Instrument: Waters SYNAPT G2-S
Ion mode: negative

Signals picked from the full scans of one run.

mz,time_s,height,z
197.045,70,8.1e2,-
355.067,70,7.4e2,-
304.104,70,6.5e2,-
222.044,70,5.3e2,-
527.110,70,4.6e2,-
290.089,70,4.2e2,-
182.046,70,3.9e2,-
294.064,70,3.6e2,-
663.128,70,3.2e2,-
151.984,70,2.8e2,-
200.056,71,4.4e3,-
493.084,71,4.0e3,-
283.088,71,1.4e3,-
156.066,71,1.3e3,-
181.012,71,1.1e3,-
335.044,71,7.4e2,-
121.029,71,6.7e2,-
196.985,71,5.2e2,-
515.065,71,5.0e2,-
292.086,71,4.1e2,-
447.115,71,2.9e2,-
260.023,72,4.5e3,-
267.108,72,4.4e3,-
218.067,72,4.0e3,-
170.046,72,2.9e3,-
381.055,72,2.2e3,-
329.051,72,1.9e3,-
272.078,72,1.8e3,-
301.056,72,1.5e3,-
254.067,72,1.3e3,-
227.104,72,1.2e3,-
622.192,72,8.4e2,-
218.013,72,6.4e2,-
206.038,72,6.3e2,-
279.018,72,5.7e2,-
323.039,72,2.8e2,-
168.030,72,2.6e2,-
146.082,73,1.6e3,-
170.082,73,1.5e3,-
223.109,73,1.3e3,-
363.092,73,7.3e2,-
261.056,73,4.3e2,-
299.926,73,3.1e2,-
201.040,73,2.4e2,-
165.022,74,4.4e3,-
222.992,74,3.8e3,-
191.056,74,3.2e3,-
172.061,74,2.2e3,-
389.109,74,2.1e3,-
204.087,74,1.6e3,-
230.067,74,1.1e3,-
195.051,74,9.7e2,-
365.156,74,9.5e2,-
187.073,74,7.7e2,-
158.925,74,7.3e2,-
173.045,74,6.7e2,-
260.078,74,6.4e2,-
435.078,74,6.3e2,-
212.056,74,5.8e2,-
193.015,74,4.4e2,-
432.128,74,3.7e2,-
177.077,74,2.7e2,-
167.035,75,4.2e3,-
188.986,75,3.7e3,-
336.910,75,2.8e3,-
184.061,75,2.4e3,-
343.067,75,1.7e3,-
148.973,75,1.4e3,-
519.101,75,1.4e3,-
217.989,75,1.1e3,-
183.028,75,9.8e2,-
295.095,75,8.5e2,-
136.040,75,7.5e2,-
233.065,75,5.6e2,-
338.909,75,5.3e2,-
233.059,75,5.3e2,-
124.017,75,5.0e2,-
275.077,75,4.5e2,-
145.051,75,3.9e2,-
614.249,75,3.4e2,-
320.936,76,3.8e3,1
481.071,76,3.1e3,-
202.072,76,3.0e3,1
117.055,76,2.7e3,-
243.099,76,2.6e3,-
101.024,76,2.5e3,-
345.080,76,2.2e3,-
308.099,76,1.5e3,-
298.953,76,1.1e3,-
470.096,76,9.7e2,-
459.963,76,8.2e2,-
158.082,76,6.8e2,-
614.242,76,6.2e2,-
123.008,76,4.4e2,-
154.051,76,3.9e2,-
657.100,77,2.2e3,-
231.993,77,1.5e3,-
263.023,77,1.4e3,-
133.050,77,1.0e3,-
313.055,77,9.6e2,-
479.084,77,9.2e2,-
139.040,77,8.8e2,-
281.028,79,2.5e3,-
179.035,79,1.5e3,-
232.029,79,1.5e3,-
250.040,79,1.3e3,-
369.008,79,1.3e3,-
471.928,79,1.1e3,-
384.980,79,7.8e2,-
303.030,79,6.8e2,-
438.065,79,5.9e2,-
296.120,79,5.1e2,-
206.049,79,4.3e2,-
186.077,80,3.4e3,1
202.966,80,5.5e2,-
248.968,80,4.1e2,-
351.059,80,2.6e2,-
448.926,81,4.3e3,-
108.045,81,2.7e3,-
141.019,81,2.2e3,-
142.087,81,1.3e3,-
114.092,81,5.2e2,-
450.924,81,4.9e2,-
169.014,81,4.2e2,-
512.069,82,1.3e3,1
234.991,83,3.1e3,-
252.055,83,3.0e3,-
230.012,83,1.3e3,-
155.034,83,4.9e2,-
238.083,83,4.6e2,-
353.012,83,3.3e2,-
326.052,84,2.9e3,-
535.168,84,1.7e3,-
213.087,84,1.4e3,-
301.104,84,1.3e3,-
373.100,84,1.1e3,-
323.097,84,7.0e2,-
532.040,84,6.4e2,-
269.125,84,5.5e2,-
292.140,84,3.7e2,-
402.054,84,2.9e2,-
179.056,84,2.8e2,-
355.073,84,2.6e2,-
395.029,85,4.0e3,-
144.066,85,2.8e3,-
493.084,85,1.8e3,1
278.070,85,1.2e3,-
145.051,85,8.9e2,-
130.087,85,6.6e2,-
157.014,85,6.2e2,-
100.076,85,4.9e2,-
432.986,85,4.3e2,-
311.137,85,3.8e2,-
342.084,85,3.0e2,-
170.046,86,1.8e3,-
481.107,86,1.3e3,-
126.056,86,1.0e3,-
210.038,86,9.1e2,-
141.055,86,8.7e2,-
226.013,86,6.0e2,-
343.916,86,5.6e2,-
307.104,86,4.9e2,-
332.091,86,4.1e2,-
417.103,86,3.9e2,-
340.067,87,2.3e3,-
205.072,87,2.1e3,-
241.083,87,1.8e3,-
290.088,87,1.5e3,-
172.097,87,1.4e3,-
327.131,87,1.3e3,-
250.039,87,1.2e3,-
241.047,87,1.1e3,-
193.035,87,9.4e2,-
259.094,87,8.8e2,-
254.990,87,6.6e2,-
238.075,87,6.5e2,-
469.545,87,4.6e2,-
363.095,87,2.9e2,-
230.067,87,2.9e2,-
112.012,87,2.7e2,-
116.035,88,3.3e3,-
232.029,88,2.4e3,-
313.057,88,2.0e3,-
409.125,88,2.0e3,-
519.100,88,1.3e3,-
383.120,88,1.2e3,-
479.084,88,1.1e3,-
286.093,88,1.1e3,-
303.072,88,8.6e2,-
343.068,88,3.8e2,-
344.040,88,3.1e2,-
200.953,88,2.7e2,-
245.061,90,1.6e3,-
302.087,90,5.3e2,-
296.060,90,3.1e2,-
155.046,90,2.7e2,-
213.088,91,4.4e3,-
265.093,91,4.1e3,1
135.045,91,2.5e3,-
219.077,91,1.7e3,-
